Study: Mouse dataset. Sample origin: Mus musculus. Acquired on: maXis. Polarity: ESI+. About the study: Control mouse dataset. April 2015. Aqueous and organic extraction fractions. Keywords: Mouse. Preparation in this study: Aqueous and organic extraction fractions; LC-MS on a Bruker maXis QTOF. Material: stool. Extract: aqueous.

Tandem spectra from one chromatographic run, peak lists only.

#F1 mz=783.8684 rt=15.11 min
248.1569[9], 380.2250[13], 390.2246[8], 391.9052[10]
409.2957[9], 450.5244[9], 467.2961[16], 469.4195[8]
487.4584[8], 496.3092[9], 528.9965[8], 530.9803[8]
547.8512[9], 615.7241[10], 641.4297[9], 641.9591[10]
661.4480[9], 697.8101[8], 698.9619[10], 702.1067[8]
724.7407[8], 726.1612[9], 729.4918[8], 742.4907[8]
742.7844[8], 743.0218[11], 743.4949[10], 743.9834[11]
748.3162[8], 754.2512[8], 756.0068[9], 756.1655[9]
764.2062[9], 770.0141[10], 780.5428[10], 783.8700[100]

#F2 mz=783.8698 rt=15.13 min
264.1835[9], 313.1986[23], 331.2162[9], 379.0263[9]
401.0109[9], 407.2603[9], 431.7852[10], 438.2804[23]
474.3127[9], 542.0153[9], 544.0002[10], 583.3880[10]
583.8976[11], 612.4240[9], 663.9371[12], 685.3790[9]
707.2409[12], 721.2667[9], 727.9955[9], 737.5208[13]
737.9852[10], 739.7164[9], 739.7651[9], 739.8300[12]
742.7501[27], 742.9998[11], 743.4897[10], 747.0255[10]
750.4999[18], 751.9618[9], 753.5071[11], 764.9847[9]
768.2714[18], 768.3076[9], 783.8727[100]

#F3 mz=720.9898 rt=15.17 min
135.0042[16], 137.1098[15], 188.1100[18], 214.1393[16]
344.9198[14], 373.2406[15], 380.2557[18], 401.0031[16]
438.7903[16], 446.7891[16], 453.2832[15], 493.6601[15]
499.0251[17], 499.3497[16], 506.3206[16], 524.6519[22]
532.3291[17], 603.1119[14], 607.3913[16], 653.4257[14]
681.2067[21], 684.2127[17], 687.0267[15], 695.9497[15]
702.9871[19], 703.2245[14], 703.4568[14], 706.2445[17]
706.4635[15], 706.9873[15], 717.5173[19], 717.7330[18]
718.0224[14], 718.2130[18], 719.2695[19], 720.9913[100]

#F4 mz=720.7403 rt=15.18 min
124.0795[16], 165.1015[16], 332.1844[18], 352.2101[19]
402.2518[19], 409.2487[16], 410.2988[18], 438.2738[16]
438.7906[16], 439.2910[17], 447.2808[16], 449.9458[17]
450.2963[16], 454.6610[16], 458.7867[17], 466.2899[16]
484.8211[17], 526.3631[16], 548.3637[16], 569.8784[16]
680.4805[19], 681.2023[16], 685.8071[16], 695.2678[18]
702.9984[18], 703.2107[19], 703.4859[16], 705.9796[27]
706.7517[16], 713.8147[16], 717.2355[43], 717.7421[24]
718.2191[24], 720.7404[100]

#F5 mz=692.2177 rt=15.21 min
186.1267[36], 228.8225[30], 326.6902[32], 342.2116[30]
380.7530[36], 409.2695[43], 409.7614[35], 438.2818[63]
447.2899[44], 453.9315[32], 464.9633[31], 493.3069[34]
496.3256[54], 516.8453[34], 525.3503[39], 583.9036[52]
584.4084[30], 648.7036[35], 671.4669[36], 677.9598[30]
679.4414[33], 692.2078[100]

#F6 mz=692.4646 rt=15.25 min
215.1427[30], 293.6902[27], 350.7105[30], 351.2157[25]
373.2335[26], 379.7403[26], 380.7532[29], 390.2407[36]
400.7726[29], 409.2810[46], 415.9380[31], 432.7719[28]
448.2971[28], 454.9835[32], 455.3072[26], 493.3320[28]
493.6717[26], 496.3289[26], 512.6914[30], 526.3544[32]
554.3770[78], 570.3541[26], 603.3817[28], 612.9156[26]
667.4559[27], 668.1913[27], 681.9718[26], 688.7085[26]
689.4575[30], 689.9051[30], 692.4648[100]

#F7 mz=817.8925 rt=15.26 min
166.1260[12], 220.9317[11], 290.9609[10], 293.0729[12]
324.9012[11], 366.2301[10], 402.2558[12], 438.7822[10]
467.3175[17], 488.3288[11], 495.3289[15], 504.6519[15]
540.8304[13], 567.3394[12], 608.9082[11], 648.0953[10]
695.1943[14], 707.4323[12], 731.5290[15], 732.2932[13]
737.2834[11], 759.8475[11], 764.2006[16], 773.2426[13]
776.0015[13], 776.5167[10], 783.0078[14], 783.5536[14]
785.5438[11], 798.5662[13], 813.1763[10], 813.8972[11]
815.5673[12], 815.8174[13], 816.2747[13], 817.8899[100]

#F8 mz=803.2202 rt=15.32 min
117.0910[12], 206.1424[13], 277.9348[14], 351.2172[12]
369.2489[14], 380.7451[11], 425.9291[13], 436.1306[15]
438.2954[14], 465.2417[11], 469.0313[12], 470.8563[13]
487.3133[11], 496.3259[12], 525.3314[13], 554.3920[14]
555.3578[11], 569.3605[11], 641.4446[16], 666.7201[12]
694.9633[12], 706.2522[11], 708.9734[11], 731.7761[11]
764.5176[13], 764.7928[13], 768.5013[11], 771.2513[14]
783.4728[12], 783.5417[15], 787.5362[13], 789.1120[15]
797.6721[16], 803.2203[100]

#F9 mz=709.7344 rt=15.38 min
65.0414[15], 132.9863[17], 216.1509[17], 342.2161[15]
357.9182[17], 396.9091[14], 439.8127[17], 450.2753[14]
460.2928[14], 474.3195[14], 474.9812[15], 583.8854[20]
634.4177[14], 679.9512[14], 692.4760[16], 692.7134[45]
694.9495[40], 695.1788[19], 695.2365[13], 695.4504[14]
705.9718[14], 706.0048[15], 706.4736[22], 706.7274[39]
706.9753[28], 707.2248[29], 707.5164[15], 709.7390[100]

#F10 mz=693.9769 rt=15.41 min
132.9931[28], 175.1490[26], 311.1909[27], 409.2677[39]
416.2664[26], 429.2696[32], 438.2921[51], 438.7863[39]
496.3228[30], 503.3116[31], 525.3412[28], 548.8437[26]
554.3634[42], 583.8920[39], 612.4200[46], 612.9007[37]
670.4853[28], 677.4880[27], 681.4604[44], 681.7164[26]
684.3483[32], 691.4877[28], 691.5938[45], 691.7247[54]
691.8450[26], 691.9587[100], 692.4686[27]

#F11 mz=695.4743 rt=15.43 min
177.1142[9], 265.9660[9], 371.2416[9], 397.2381[8]
408.2454[9], 409.2540[10], 410.2706[8], 444.9487[8]
455.2977[8], 467.3004[14], 487.8275[9], 496.3344[12]
496.8330[13], 525.3517[16], 554.3594[9], 583.8990[8]
591.8845[8], 623.3925[8], 628.7557[10], 640.4349[8]
670.4446[9], 677.4413[9], 680.9622[9], 681.2004[9]
691.4579[9], 691.8766[10], 691.9745[14], 692.2327[9]
692.7306[9], 693.2384[10], 695.4713[100]

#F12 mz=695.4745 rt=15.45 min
226.8688[10], 268.8217[11], 313.9849[9], 319.1975[10]
377.2350[10], 380.2425[13], 400.2705[10], 429.2792[10]
438.7906[15], 448.9670[12], 468.3120[10], 513.0110[10]
524.3423[9], 525.3331[9], 527.1625[14], 582.3845[13]
596.3232[11], 597.0233[9], 681.0309[10], 681.1920[10]
688.5253[10], 691.9689[14], 692.2167[10], 692.4842[16]
692.6927[12], 692.7233[11], 693.9094[11], 695.4644[100]

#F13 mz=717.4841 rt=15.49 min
230.1461[50], 304.0634[57], 313.1938[56], 328.2137[53]
373.2334[58], 377.2313[58], 380.2368[50], 392.9107[51]
429.2814[65], 447.3073[50], 467.3003[100], 487.3243[53]
487.8147[50], 496.3352[57], 505.3044[50], 518.8337[54]
532.3206[62], 539.3600[59], 552.0333[63], 607.9955[54]
612.9024[50], 629.7496[50], 641.9544[51], 648.7752[49]
657.4262[62], 665.4417[50], 670.4434[54], 682.4708[52]
695.4781[52], 700.4563[50], 714.5544[50], 715.6884[54]
717.4899[93]

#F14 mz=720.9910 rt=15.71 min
118.9678[12], 226.9416[14], 314.8635[13], 374.2528[12]
386.2404[15], 403.7459[12], 433.2820[13], 469.9717[14]
490.8255[14], 518.3528[12], 525.3270[13], 554.8636[16]
564.6924[13], 604.4081[14], 620.2855[14], 642.1000[13]
656.9664[12], 683.4427[12], 703.7369[12], 706.2348[13]
706.7230[21], 717.3068[14], 717.7172[23], 719.4395[13]
720.9923[100]

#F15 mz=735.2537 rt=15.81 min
158.9609[31], 160.0342[17], 166.1260[16], 332.8230[17]
344.2143[19], 345.2009[16], 359.2141[17], 365.1022[18]
378.2328[24], 438.7905[16], 446.7682[19], 454.2917[17]
456.7894[22], 459.8486[16], 497.3195[16], 501.9996[23]
641.4194[18], 648.4144[17], 663.4301[17], 663.9172[19]
668.1289[17], 695.2112[20], 695.9614[17], 711.2751[16]
720.4979[15], 720.7330[15], 721.0002[22], 721.2270[17]
721.4703[17], 721.4904[17], 731.9991[35], 732.2461[24]
733.0042[29], 733.5250[24], 735.2456[100]

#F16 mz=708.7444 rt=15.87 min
228.8108[57], 236.9286[54], 247.7625[55], 313.1995[100]
342.7139[56], 350.7183[54], 389.2537[56], 391.2325[61]
415.9385[61], 467.7961[58], 467.8315[58], 545.3768[53]
613.9043[56], 641.4360[87], 691.1139[56], 705.4395[74]
705.9793[68], 706.2379[54], 706.4784[76], 706.6981[53]
707.0016[74]

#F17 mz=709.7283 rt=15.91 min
186.1227[10], 235.1638[9], 261.1453[9], 324.0192[10]
351.2246[12], 377.2425[12], 377.8883[10], 400.7722[9]
438.2695[11], 438.7797[9], 448.9668[9], 458.3006[9]
474.3305[10], 488.4561[10], 493.3419[10], 495.2711[10]
496.3207[16], 513.0108[11], 583.8837[9], 603.0482[11]
633.4301[15], 694.5960[11], 695.4565[10], 695.7242[11]
699.4576[10], 706.4918[11], 706.7305[12], 706.7737[12]
706.8157[14], 706.9399[12], 707.4645[9], 707.6417[10]
709.7330[100]

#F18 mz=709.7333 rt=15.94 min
186.1011[12], 244.1633[12], 351.2091[10], 389.2588[12]
449.2834[10], 454.9752[11], 467.3054[17], 473.9755[13]
508.3338[12], 513.0081[11], 554.8660[10], 556.3763[13]
583.4056[11], 583.8986[12], 612.4210[15], 613.3906[11]
640.9915[10], 661.8885[12], 670.7039[14], 684.9737[12]
686.7823[11], 706.4641[11], 706.4771[13], 706.6917[10]
706.8505[10], 706.9793[12], 707.1342[14], 709.7319[100]

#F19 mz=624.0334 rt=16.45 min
331.9550[2], 393.9685[2], 413.9789[3], 455.9840[2]
475.9934[2], 477.9899[5], 540.0063[14], 541.0090[2]
558.0174[4], 622.0293[100], 624.0287[3]

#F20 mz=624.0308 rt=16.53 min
331.9537[2], 393.9704[4], 415.9713[2], 455.9858[3]
475.9920[3], 477.9874[5], 540.0048[14], 541.0084[2]
558.0154[4], 622.0285[100], 624.0333[3]

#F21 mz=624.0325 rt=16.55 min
393.9709[4], 413.9756[3], 455.9864[3], 475.9928[3]
477.9877[4], 540.0057[13], 541.0103[3], 558.0137[4]
622.0287[100], 624.0324[2]

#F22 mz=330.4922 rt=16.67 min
133.8571[8], 144.8641[15], 153.0249[9], 154.9488[8]
156.8662[11], 158.8677[10], 162.8817[10], 172.8612[49]
172.9405[8], 173.8604[13], 173.9444[8], 174.8674[15]
176.8871[8], 180.8810[11], 186.9323[9], 190.8718[100]
191.8755[17], 200.8667[28], 202.8725[26], 204.8687[12]
204.8911[13], 208.8809[39], 216.8677[8], 218.8670[29]
219.8960[14], 220.8887[11], 226.8907[26], 228.8779[13]
236.8743[14], 237.8352[9], 246.8608[32], 247.8429[8]
247.8662[13], 254.8823[8], 264.8702[25], 282.8850[14]

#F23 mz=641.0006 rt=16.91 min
111.9518[52], 270.9673[54], 304.9512[72], 331.8134[49]
411.2090[79], 412.8128[50], 415.0074[60], 415.8636[47]
417.9357[47], 421.8671[49], 448.3078[47], 464.2964[49]
466.9676[60], 467.2386[50], 472.9690[55], 480.4385[52]
482.4473[50], 484.3683[61], 485.7578[64], 489.2292[52]
494.7339[51], 497.9662[50], 498.4726[53], 499.0638[53]
499.1394[56], 500.9284[56], 505.8446[56], 521.3825[71]
529.2372[52], 531.8502[47], 533.7199[47], 538.2445[53]
547.7375[54], 582.0220[94], 602.0212[100], 614.4239[57]

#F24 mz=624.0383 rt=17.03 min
393.9740[3], 413.9815[2], 455.9913[3], 475.9979[3]
477.9933[4], 540.0101[13], 558.0212[4], 622.0349[100]
624.0381[3]
